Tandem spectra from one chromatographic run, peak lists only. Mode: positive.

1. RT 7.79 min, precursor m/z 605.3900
103.0434 (1), 117.0947 (3), 157.1079 (1), 157.1234 (1), 165.0939 (4), 175.1364 (2), 313.2026 (1), 317.1588 (1), 375.2001 (2), 389.2472 (1), 433.2424 (2), 491.2835 (2), 549.3207 (1), 569.8793 (1), 576.3828 (2), 576.8864 (2), 603.3936 (1), 605.3892 (100)

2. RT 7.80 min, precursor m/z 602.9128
103.0426 (76), 117.0952 (97), 165.0941 (48), 175.1351 (59), 186.1304 (37), 313.2001 (37), 317.1614 (37), 375.2000 (80), 389.2566 (36), 433.2418 (64), 491.2832 (63), 549.3203 (61), 569.3777 (97), 576.3853 (100), 576.8877 (56), 599.3976 (56), 599.9068 (50), 601.3557 (41)

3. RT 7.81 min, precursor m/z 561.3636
87.0487 (2), 131.0741 (7), 389.2519 (2), 403.2281 (2), 447.2927 (2), 461.2773 (2), 496.3347 (2), 519.2999 (3), 525.3509 (35), 525.8551 (22), 526.3509 (8), 526.8542 (4), 558.0197 (7), 558.3578 (8), 558.6911 (7), 559.3630 (3), 559.3932 (3), 561.3638 (100)

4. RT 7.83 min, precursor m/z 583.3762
108.0907 (1), 117.0953 (3), 131.0745 (1), 157.1280 (1), 175.1353 (2), 331.1710 (1), 331.2061 (1), 389.2254 (1), 389.2548 (2), 447.2600 (1), 505.2994 (1), 547.3596 (1), 547.8688 (1), 548.3682 (1), 554.3725 (5), 554.8798 (3), 555.3760 (2), 583.3747 (100)

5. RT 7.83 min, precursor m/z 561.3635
99.0837 (2), 115.0788 (2), 117.0945 (5), 131.0738 (7), 157.1269 (2), 175.1369 (3), 331.2101 (2), 447.2943 (3), 525.3516 (41), 525.8547 (25), 526.3535 (11), 526.8542 (3), 558.0197 (10), 558.3553 (13), 558.6901 (10), 559.0396 (2), 559.3540 (5), 561.3630 (100)

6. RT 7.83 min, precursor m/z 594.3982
103.0416 (57), 115.0796 (24), 117.0942 (66), 131.0679 (28), 175.1376 (38), 375.2029 (44), 433.2366 (28), 434.2474 (26), 491.2792 (34), 525.3536 (24), 549.3282 (29), 555.3528 (23), 561.3628 (68), 561.8597 (26), 590.8720 (34), 591.3680 (100), 591.8625 (43), 592.3767 (43)

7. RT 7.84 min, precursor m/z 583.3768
117.0565 (1), 117.0954 (3), 131.0745 (1), 175.1370 (1), 233.1775 (1), 313.2010 (1), 331.1773 (1), 331.2108 (1), 389.2148 (2), 447.2610 (2), 505.3053 (1), 547.3672 (1), 547.8693 (1), 554.3760 (5), 554.8804 (2), 555.3724 (2), 563.3432 (1), 583.3764 (100)

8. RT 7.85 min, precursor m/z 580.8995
117.0588 (23), 117.0942 (94), 131.0720 (21), 175.1003 (19), 175.1362 (43), 233.1755 (26), 331.1764 (26), 389.2146 (47), 389.2523 (29), 447.2562 (27), 505.2986 (28), 545.3661 (24), 547.3626 (29), 554.3732 (100), 554.8744 (71), 563.3416 (29), 577.3842 (33), 579.3498 (22)

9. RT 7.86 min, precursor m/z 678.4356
103.0422 (2), 103.0778 (1), 117.0947 (4), 131.0737 (14), 175.1366 (3), 189.1176 (2), 319.1436 (1), 385.2271 (2), 403.2341 (3), 443.2634 (2), 463.2543 (1), 642.4216 (15), 642.9276 (9), 643.4313 (4), 675.4305 (4), 676.4191 (8), 678.4352 (100)

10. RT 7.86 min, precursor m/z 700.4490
99.0853 (2), 103.0803 (2), 117.0944 (4), 131.0734 (11), 157.1269 (3), 175.1379 (3), 189.1174 (3), 233.1756 (2), 247.1597 (2), 291.2230 (2), 391.1980 (2), 664.4398 (8), 664.9414 (6), 665.4434 (4), 665.9427 (2), 697.4214 (2), 698.4613 (2), 700.4485 (100)

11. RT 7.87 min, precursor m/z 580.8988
99.0858 (17), 117.0590 (34), 117.0949 (69), 131.0724 (19), 175.1375 (20), 233.1769 (29), 313.2046 (26), 331.1736 (19), 331.2121 (17), 389.2195 (28), 389.2522 (24), 447.2664 (39), 505.3037 (31), 554.3796 (100), 554.8785 (62), 555.3741 (19), 563.3398 (31), 577.3909 (29)

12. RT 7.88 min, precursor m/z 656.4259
103.0774 (2), 117.0939 (6), 131.0741 (11), 133.0897 (2), 175.1402 (2), 186.1277 (2), 348.2867 (2), 371.2457 (2), 593.3547 (1), 620.4156 (15), 620.9217 (6), 621.4214 (5), 627.4201 (3), 637.4202 (1), 653.3931 (2), 653.4456 (1), 653.5059 (2), 656.4250 (100)

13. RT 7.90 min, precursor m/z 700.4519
87.0481 (2), 103.0431 (1), 117.0956 (5), 131.0739 (3), 157.1235 (2), 175.1366 (3), 186.1269 (1), 233.1781 (2), 313.1987 (1), 333.1518 (1), 391.1895 (1), 447.2900 (1), 449.2353 (2), 664.4419 (1), 665.4480 (1), 671.4401 (2), 681.4088 (2), 700.4506 (100)

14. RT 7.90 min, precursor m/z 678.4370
99.0849 (1), 108.0901 (2), 117.0949 (4), 131.0747 (3), 157.1089 (1), 157.1260 (1), 175.1368 (3), 194.1099 (1), 233.1787 (2), 405.2106 (1), 447.2941 (1), 642.4329 (4), 642.9229 (2), 643.4294 (2), 649.4328 (1), 675.4474 (2), 676.4222 (3), 678.4377 (100)

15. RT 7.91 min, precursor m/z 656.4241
103.0439 (2), 117.0947 (5), 131.0727 (4), 157.1051 (1), 157.1273 (1), 175.1356 (4), 233.1778 (2), 313.2004 (1), 389.2571 (1), 429.2776 (1), 593.3490 (1), 620.4152 (4), 620.9165 (3), 621.4125 (2), 627.4169 (1), 651.3964 (1), 654.3912 (1), 656.4244 (100)

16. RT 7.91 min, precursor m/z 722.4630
117.0950 (7), 131.0730 (3), 157.1277 (2), 175.1373 (4), 186.1293 (2), 233.1797 (2), 313.2021 (2), 377.1725 (2), 389.2525 (2), 435.2178 (2), 493.2613 (2), 551.3023 (2), 609.3427 (1), 667.3862 (1), 686.4455 (2), 693.4655 (2), 719.4977 (2), 722.4648 (100)

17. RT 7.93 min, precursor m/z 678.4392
117.0941 (5), 131.0744 (2), 175.1362 (4), 186.1292 (1), 233.1776 (2), 313.2005 (1), 331.2099 (1), 347.1730 (1), 389.2538 (1), 463.2556 (1), 579.3350 (2), 637.3831 (2), 642.4205 (2), 649.4430 (1), 649.9424 (1), 675.4272 (2), 676.4196 (2), 678.4370 (100)

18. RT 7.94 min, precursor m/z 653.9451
87.0477 (21), 103.0437 (36), 117.0952 (100), 131.0742 (20), 157.1082 (29), 175.1369 (62), 233.1777 (47), 361.1859 (31), 419.2242 (22), 477.2652 (31), 535.3136 (24), 593.3557 (26), 620.4150 (35), 620.9202 (21), 627.4197 (39), 627.9135 (25), 650.4311 (25), 651.4110 (29)

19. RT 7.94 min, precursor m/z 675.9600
99.0837 (29), 103.0432 (31), 117.0946 (100), 131.0736 (29), 157.1256 (27), 175.1365 (94), 233.1806 (29), 347.1721 (37), 405.2100 (56), 463.2574 (27), 579.3355 (34), 637.3807 (46), 642.4274 (32), 649.4358 (50), 649.9314 (34), 672.4478 (92), 672.9452 (52), 673.4330 (32)

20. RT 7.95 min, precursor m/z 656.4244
103.0432 (1), 117.0951 (4), 131.0735 (1), 157.1080 (1), 175.1364 (4), 233.1795 (2), 331.2106 (1), 361.1843 (2), 389.2558 (1), 419.2250 (2), 477.2739 (1), 535.3092 (2), 593.3521 (1), 620.4176 (1), 627.4237 (2), 627.9221 (1), 651.3880 (2), 656.4241 (100)

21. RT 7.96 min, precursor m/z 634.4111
103.0434 (1), 117.0944 (5), 131.0747 (1), 157.1260 (1), 175.1366 (2), 233.1767 (1), 313.1989 (1), 433.2383 (1), 491.2843 (2), 549.3215 (2), 598.3988 (1), 598.8969 (1), 605.4045 (2), 605.9093 (1), 607.3649 (2), 631.4099 (1), 631.4561 (1), 634.4100 (100)

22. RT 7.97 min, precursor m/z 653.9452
103.0441 (43), 117.0952 (100), 157.1077 (27), 175.1354 (71), 233.1791 (33), 313.2035 (27), 331.2102 (27), 361.1836 (38), 389.2526 (27), 419.2292 (35), 477.2703 (42), 535.3073 (41), 593.3475 (29), 627.4185 (52), 627.9196 (26), 650.4299 (44), 650.9329 (30), 651.3972 (51)

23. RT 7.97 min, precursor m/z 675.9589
99.0842 (17), 103.0424 (27), 117.0954 (57), 131.0742 (16), 175.1360 (55), 233.1745 (25), 389.2512 (21), 405.2152 (26), 463.2558 (22), 521.2993 (22), 579.3384 (19), 637.3762 (21), 649.4307 (20), 671.9493 (21), 672.4513 (100), 672.9480 (56), 673.4530 (24), 674.3975 (16)

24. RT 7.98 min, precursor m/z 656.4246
103.0428 (2), 117.0945 (5), 157.1057 (2), 175.1372 (2), 186.1282 (1), 233.1784 (1), 303.1468 (1), 361.1835 (2), 389.2515 (2), 419.2277 (2), 447.2993 (2), 477.2665 (2), 535.3113 (2), 593.3518 (2), 627.4133 (2), 627.9213 (2), 651.3929 (2), 656.4238 (100)

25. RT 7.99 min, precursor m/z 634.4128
99.0841 (1), 103.0419 (1), 117.0951 (3), 157.1082 (1), 157.1231 (1), 175.1370 (2), 317.1595 (1), 375.1992 (2), 389.2523 (1), 433.2422 (2), 447.2917 (1), 491.2816 (2), 549.3259 (1), 605.4097 (2), 605.9081 (2), 607.3670 (2), 631.4498 (1), 634.4111 (100)

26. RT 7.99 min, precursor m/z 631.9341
103.0432 (52), 117.0949 (100), 157.1100 (25), 161.0839 (21), 175.1360 (55), 186.1271 (30), 233.1783 (40), 331.2148 (21), 375.2042 (26), 389.2525 (31), 433.2444 (54), 491.2875 (25), 549.3288 (38), 598.3979 (30), 605.4122 (50), 605.9168 (53), 607.3684 (26), 628.4206 (38)

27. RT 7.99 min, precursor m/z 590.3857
103.0804 (3), 117.0970 (4), 131.0749 (8), 313.2032 (2), 327.1808 (2), 331.2122 (3), 389.2608 (2), 403.2339 (2), 532.6859 (3), 554.3737 (42), 554.7812 (2), 554.8759 (21), 555.3812 (9), 555.8795 (2), 563.3734 (2), 577.3516 (2), 587.3795 (2), 590.3838 (100)

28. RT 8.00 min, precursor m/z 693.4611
117.0944 (8), 131.0742 (6), 133.0894 (3), 157.1073 (3), 157.1259 (3), 175.1366 (9), 233.1758 (3), 389.2491 (3), 435.2677 (4), 449.2398 (3), 656.4222 (7), 656.9196 (6), 667.4271 (3), 689.9354 (8), 690.4341 (15), 691.4592 (14), 691.9419 (3), 693.4608 (100)

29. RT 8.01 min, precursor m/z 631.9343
103.0429 (62), 115.0777 (39), 117.0952 (100), 133.0920 (26), 175.1364 (57), 233.1783 (30), 375.1972 (57), 389.2487 (27), 433.2427 (50), 447.2899 (35), 491.2823 (40), 549.3282 (48), 605.4103 (65), 605.9089 (34), 607.3726 (39), 628.4256 (75), 628.9218 (34), 629.4201 (26)

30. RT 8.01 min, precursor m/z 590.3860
117.0943 (3), 131.0738 (9), 133.0919 (2), 175.1372 (4), 389.2526 (5), 447.3003 (3), 461.2766 (2), 505.3313 (3), 533.0104 (3), 545.3604 (2), 554.3731 (37), 554.8784 (26), 555.3742 (11), 555.8761 (3), 587.3472 (2), 587.3903 (3), 588.4003 (3), 590.3830 (100)

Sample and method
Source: Mus musculus
Acquired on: impact
Run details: treatment: Trypanosoma cruzi infection (CL+Luc); method: LC-MS C18 positive ESI, maXis Impact; material: feces; latitude and longitude as deposited: 32.84 N, 117.26 W; infection phase: post; time: day 28 post-infection; health: Chagas disease (infected); extract: 50% methanol
